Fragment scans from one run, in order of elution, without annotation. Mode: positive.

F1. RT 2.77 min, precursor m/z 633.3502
{"mass": [59.063,59.068,101.112,102.128,103.087,103.130,498.148,501.131,511.161,525.176,533.287,534.285,555.142,556.156,557.160,557.181,560.148,571.183,573.172,573.312,615.168,616.176,618.156,633.345], "rel_int": [2,1,1,6,4,1,13,1,2,2,1,4,6,3,3,3,6,18,3,1,8,100,2,52]}

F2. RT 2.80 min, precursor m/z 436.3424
{"mass": [59.066,71.087,88.114,89.063,111.091,127.149,137.057,149.023,151.013,167.037,177.088,181.026,251.049,261.145,267.238,275.148,279.159,307.103,307.115,309.224,319.249,335.224,353.164,363.171,365.313,391.284,395.244,395.287,401.266,401.338,418.351,419.255,419.298,419.323,419.364,436.345], "rel_int": [2,1,7,1,1,1,2,30,1,4,2,12,12,3,2,2,15,4,5,2,2,24,3,8,2,31,2,5,2,10,5,85,1,8,8,100]}

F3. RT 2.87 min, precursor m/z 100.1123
{"mass": [53.038,53.044,55.058,55.081,56.056,58.068,59.062,59.068,83.088,100.115], "rel_int": [3,1,100,1,1,1,1,1,90,91]}

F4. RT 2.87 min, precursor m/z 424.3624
{"mass": [89.063,97.105,100.113,133.084,133.095,149.025,151.089,151.097,177.114,193.161,194.082,195.122,239.148,308.256,323.204,323.225,325.284,383.074,389.291,389.339,407.167,407.228,407.252,407.309,407.334,424.360], "rel_int": [12,2,2,11,2,2,2,1,5,2,2,6,79,3,5,7,4,3,19,2,4,1,6,7,37,100]}

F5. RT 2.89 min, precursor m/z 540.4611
{"mass": [95.089,121.100,135.117,145.101,149.100,149.134,159.082,160.083,161.135,175.018,177.135,181.119,184.074,207.177,215.177,233.190,237.185,251.201,255.223,327.202,371.325,373.308,399.325,405.337,443.222,445.399,445.408,451.385,459.417,469.405,484.190,487.414,504.272,505.425,523.256,523.428], "rel_int": [2,5,2,5,2,3,7,6,2,3,4,3,6,3,5,4,10,43,6,4,8,3,3,8,5,3,3,6,9,23,3,42,7,100,5,72]}

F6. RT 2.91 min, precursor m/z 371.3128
{"mass": [59.063,73.052,88.114,89.117,101.109,111.045,123.112,129.052,129.064,147.065,157.098,310.320,354.341,354.372,355.064,355.071,371.316], "rel_int": [40,9,100,15,11,18,16,26,8,4,13,46,100,64,36,33,40]}

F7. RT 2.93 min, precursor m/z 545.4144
{"mass": [144.945,165.030,183.040,229.003,247.167,321.240,361.096,379.108,435.170,527.407,545.416], "rel_int": [1,3,12,29,2,2,1,11,100,3,65]}

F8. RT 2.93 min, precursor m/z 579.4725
{"mass": [59.063,119.092,458.202,512.201,519.252,533.279,534.290,561.454,561.506,579.471], "rel_int": [10,1,5,4,10,4,6,4,3,100]}

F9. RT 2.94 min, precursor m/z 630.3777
{"mass": [83.086,100.113,119.085,133.064,135.081,220.174,235.147,243.101,247.143,253.163,263.125,279.122,295.108,307.114,397.203,411.180,510.297,531.273,630.380], "rel_int": [1,17,9,2,1,1,1,1,1,1,3,1,1,2,6,3,1,52,100]}

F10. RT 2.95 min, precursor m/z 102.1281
{"mass": [53.007,57.073,58.068,60.048,60.084,72.083,74.098,84.085,102.129], "rel_int": [1,1,9,51,17,2,5,1,100]}

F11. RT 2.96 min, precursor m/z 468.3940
{"mass": [71.089,85.030,87.045,89.060,125.096,133.085,173.018,177.111,195.124,221.227,239.147,240.146,247.237,249.253,263.243,263.275,283.174,294.315,307.262,313.332,317.243,319.260,349.307,397.353,405.374,407.278,409.313,415.363,415.396,425.296,425.315,433.366,450.330,451.350,451.373,468.395], "rel_int": [1,3,1,4,1,8,1,7,1,2,3,1,1,1,1,2,27,3,3,1,1,1,1,1,15,1,1,15,2,6,1,30,13,5,8,100]}

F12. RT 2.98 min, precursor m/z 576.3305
{"mass": [119.087,133.062,184.073,235.149,237.163,243.101,263.129,279.185,307.120,397.187,397.200,411.183,531.278,558.458,559.362,559.392,574.554,576.333], "rel_int": [32,6,6,8,4,1,10,2,3,1,9,13,100,2,3,6,2,73]}

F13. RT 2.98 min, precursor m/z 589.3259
{"mass": [59.063,59.086,343.157,571.454,587.457,589.324], "rel_int": [21,1,1,1,3,100]}

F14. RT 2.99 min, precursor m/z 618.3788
{"mass": [74.097,88.077,88.113,119.083,161.132,183.042,184.073,229.005,237.169,337.226,397.211,411.183,435.172,454.176,500.141,501.286,531.267,545.259,557.161,558.166,558.354,559.169,559.206,560.372,573.306,583.390], "rel_int": [3,13,100,4,5,4,4,3,3,4,5,6,38,4,4,3,36,12,10,10,5,46,5,3,3,3]}

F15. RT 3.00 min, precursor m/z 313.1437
{"mass": [57.069,59.062,65.040,81.076,83.087,91.055,119.080,121.028,149.022,170.043,205.088,239.066,271.934,295.190,295.245,296.163,296.185,296.218,296.276,313.146], "rel_int": [1,2,2,1,1,74,2,3,100,2,27,4,2,3,1,2,3,4,2,64]}

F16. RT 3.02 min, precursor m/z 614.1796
{"mass": [263.240,281.245,299.256,317.267,330.240,429.234,459.004,489.055,496.149,549.141,555.169,561.467,561.486,579.494,597.507,597.528,612.226,614.179], "rel_int": [1,3,2,3,1,2,1,1,1,1,10,1,4,11,7,2,1,100]}

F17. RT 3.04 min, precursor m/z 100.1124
{"mass": [53.042,53.048,55.056,58.031,59.064,67.061,83.087,83.111,100.114], "rel_int": [2,2,100,3,2,2,83,2,98]}

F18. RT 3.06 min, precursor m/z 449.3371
{"mass": [57.072,59.062,83.088,104.992,164.926,267.996,307.251,315.223,325.257,341.299,348.275,349.251,366.276,367.279,389.255,405.260,407.262,408.212,408.296,408.339,417.138,431.308,431.349], "rel_int": [3,100,3,7,6,2,34,5,3,3,9,2,3,79,55,5,8,8,3,6,2,7,8]}

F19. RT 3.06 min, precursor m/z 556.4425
{"mass": [89.057,89.061,133.086,159.071,177.115,205.194,212.063,221.132,221.150,223.062,239.148,267.001,283.176,327.203,355.075,356.066,357.059,357.089,371.098,371.227,373.105,408.373,455.307,475.459,485.436,496.181,496.326,498.280,498.301,503.434,521.415,521.435,539.256,539.286,539.421,556.438], "rel_int": [1,3,7,2,6,1,2,1,2,3,2,2,1,6,1,2,7,1,3,36,8,1,2,6,2,2,2,7,2,3,1,3,10,3,4,100]}

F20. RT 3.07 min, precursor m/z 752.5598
{"mass": [59.053,99.080,117.085,117.092,149.023,175.133,233.176,270.714,291.219,367.283,368.298,391.279,407.180,407.267,407.301,408.305,408.321,465.360,468.222,468.249,569.357,632.470,632.497,692.204,692.489,692.530,693.397,734.461,735.433,744.048,752.558], "rel_int": [3,1,1,3,3,3,3,1,5,6,4,9,1,1,8,1,1,2,5,2,2,1,4,1,1,4,3,1,1,7,100]}

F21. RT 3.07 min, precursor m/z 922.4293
{"mass": [521.140,594.169,638.158,656.167,922.430], "rel_int": [6,12,94,10,100]}

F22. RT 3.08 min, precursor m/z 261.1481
{"mass": [83.087,98.976,99.976,140.002,149.128,159.034,160.000,160.038,200.930,219.093,220.068,226.115,226.171,226.188,244.193], "rel_int": [5,100,15,18,19,29,91,6,29,23,23,15,15,15,16]}

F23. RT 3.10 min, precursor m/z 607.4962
{"mass": [323.225,341.236,607.498], "rel_int": [100,3,82]}

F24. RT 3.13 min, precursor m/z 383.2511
{"mass": [323.226,383.253], "rel_int": [100,35]}

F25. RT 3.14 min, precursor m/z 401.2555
{"mass": [88.118,100.114,133.099,159.120,179.097,312.297,318.177,321.190,323.227,324.181,327.144,341.086,343.191,345.246,360.244,366.299,366.348,383.349,384.284,384.310], "rel_int": [7,7,2,7,7,21,9,3,100,6,3,13,31,6,23,17,7,7,14,3]}

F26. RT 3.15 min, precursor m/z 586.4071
{"mass": [119.085,133.099,135.083,147.118,189.166,273.258,281.147,287.236,289.252,295.111,302.302,526.213,527.315,530.190,533.458,551.464,568.452,569.291,569.384,569.432,569.463,586.411], "rel_int": [20,2,5,2,3,6,2,2,8,1,20,4,1,2,4,8,2,2,100,3,2,61]}

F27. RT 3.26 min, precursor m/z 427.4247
{"mass": [59.063,62.060,83.007,83.090,85.028,88.116,89.117,100.114,100.134,101.109,109.102,121.101,165.087,175.046,307.248,311.292,324.320,328.321,328.330,349.222,367.285,367.385,371.198,377.345,391.344,392.361,409.332,410.371,427.423], "rel_int": [5,3,4,2,4,13,8,74,2,9,3,2,10,1,12,3,7,12,2,5,13,6,2,2,4,12,4,24,100]}

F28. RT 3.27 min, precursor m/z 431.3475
{"mass": [59.068,88.115,89.115,103.092,151.074,151.084,161.038,179.050,203.109,204.868,219.148,219.177,312.292,319.050,327.061,327.087,330.327,333.270,335.187,340.236,349.049,349.238,350.302,371.227,371.300,371.326,375.120,382.318,382.326,389.239,390.265,396.282,413.353,414.237,414.294,431.346], "rel_int": [3,7,4,2,3,2,7,4,3,3,3,4,5,4,4,4,3,4,4,4,5,34,2,12,5,4,2,4,6,2,13,8,5,4,4,100]}

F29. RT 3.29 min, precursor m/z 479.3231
{"mass": [59.063,88.076,88.113,89.090,89.116,149.024,379.207,392.290,419.223,419.321,461.192,462.304,479.330], "rel_int": [11,5,100,1,24,2,1,1,3,4,1,1,61]}

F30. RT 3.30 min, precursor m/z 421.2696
{"mass": [57.071,88.114,113.001,143.160,169.026,254.246,256.999,314.014,321.133,325.045,338.165,339.289,356.089,360.957,361.223,361.248,386.335,403.349,421.272], "rel_int": [6,4,18,1,58,16,9,4,3,3,6,2,2,6,3,5,13,3,100]}

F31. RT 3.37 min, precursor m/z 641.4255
{"mass": [219.174,251.118,519.192,624.402,624.432,641.427], "rel_int": [100,2,2,2,8,61]}

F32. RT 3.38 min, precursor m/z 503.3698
{"mass": [59.064,88.115,159.031,297.274,298.262,309.206,323.225,383.249,383.268,443.177,443.269,443.310,485.352,485.379,486.384,503.369], "rel_int": [1,4,1,1,1,2,7,3,2,1,8,2,7,3,2,100]}

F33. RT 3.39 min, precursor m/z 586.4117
{"mass": [119.086,135.082,155.177,221.124,273.253,281.134,289.248,297.252,435.310,451.346,491.368,494.371,533.460,551.423,551.519,569.379,586.413], "rel_int": [19,4,1,2,9,1,3,1,7,2,3,2,2,1,1,100,70]}

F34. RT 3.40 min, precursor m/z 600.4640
{"mass": [89.062,133.065,133.085,177.091,177.115,327.218,414.264,415.255,425.319,541.318,547.456,583.418,600.466], "rel_int": [1,1,3,14,1,3,1,19,1,2,1,2,100]}

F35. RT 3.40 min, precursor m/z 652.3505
{"mass": [88.112,261.106,616.160,652.352], "rel_int": [15,1,5,100]}

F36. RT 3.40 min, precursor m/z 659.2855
{"mass": [535.148,574.383,603.222,618.180,639.174,659.285], "rel_int": [1,1,1,13,1,100]}

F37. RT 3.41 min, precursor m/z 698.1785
{"mass": [498.152,521.139,550.182,594.166,636.171,638.069,638.156,638.315,656.172,698.179], "rel_int": [2,14,2,19,1,2,100,1,5,50]}

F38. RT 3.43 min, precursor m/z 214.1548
{"mass": [85.030,85.041,85.050,113.036,123.075,127.035,127.088,131.084,137.083,155.081,172.140,172.989,196.173,197.089,197.095,197.127,214.153], "rel_int": [3,5,3,36,3,5,29,14,3,53,11,12,7,8,3,100,69]}

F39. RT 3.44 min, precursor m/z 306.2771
{"mass": [69.038,73.068,88.114,107.067,113.059,179.092,197.123,203.147,210.951,219.172,227.203,271.117,271.169,288.238,289.203,289.259,289.277,306.276], "rel_int": [2,1,8,1,6,3,2,3,3,6,3,2,3,4,3,3,1,100]}

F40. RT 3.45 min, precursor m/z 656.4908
{"mass": [57.037,88.111,88.120,99.079,119.090,157.122,233.181,266.170,273.202,389.293,447.327,526.197,583.241,620.432,639.303,639.335,647.977,656.492], "rel_int": [4,2,2,5,1,9,8,13,5,5,2,8,3,4,10,49,15,100]}

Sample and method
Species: Homo sapiens
Material: postmortem serum
Method: positive mode
Clinical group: Sudden Infant Death Syndrome
Study: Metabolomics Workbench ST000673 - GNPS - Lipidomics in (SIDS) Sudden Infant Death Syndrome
